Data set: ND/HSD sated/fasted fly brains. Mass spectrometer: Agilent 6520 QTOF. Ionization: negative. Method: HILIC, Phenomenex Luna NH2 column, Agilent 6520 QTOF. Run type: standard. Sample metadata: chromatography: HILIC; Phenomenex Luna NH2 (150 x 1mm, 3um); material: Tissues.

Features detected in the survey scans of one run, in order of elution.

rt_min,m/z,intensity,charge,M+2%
30.16,372.869,8.9e2,-,-
30.16,312.984,7.1e2,-,-
30.16,275.105,5.9e2,-,-
30.16,457.834,5.5e2,-,-
30.18,173.075,7.2e2,-,-
30.18,161.028,6.0e2,-,-
30.20,335.902,1.2e3,-,-
30.20,212.911,7.3e2,-,-
30.20,289.906,6.1e2,-,-
30.23,335.899,1.3e3,-,-
30.26,256.235,6.4e2,-,-
30.26,272.880,6.3e2,-,-
30.28,283.264,1.7e3,-,-
30.28,435.081,8.9e2,-,-
30.28,261.057,5.9e2,-,-
30.28,536.806,5.7e2,-,-
30.31,194.908,1.1e3,-,-
30.31,212.918,7.6e2,-,-
30.31,969.001,7.1e2,-,-
30.33,983.995,1.1e3,-,-
30.33,173.077,6.7e2,-,-
30.35,257.924,5.5e2,-,-
30.36,165.019,1.5e3,-,-
30.36,435.086,9.3e2,-,-
30.36,353.859,8.0e2,-,-
30.36,727.995,6.5e2,-,-
30.36,227.202,5.5e2,-,-
30.38,253.020,1.2e3,-,-
30.38,395.869,9.2e2,-,-
30.38,353.853,7.2e2,-,-
30.38,881.024,5.8e2,-,-
30.40,194.904,1.2e3,-,-
30.40,150.935,1.1e3,-,-
30.40,177.042,1.0e3,-,-
30.40,372.867,7.6e2,-,-
30.41,247.041,1.5e3,-,-
30.41,143.107,1.3e3,-,-
30.41,287.911,1.2e3,-,-
30.41,552.817,5.5e2,-,-
30.43,285.047,1.6e3,-,-
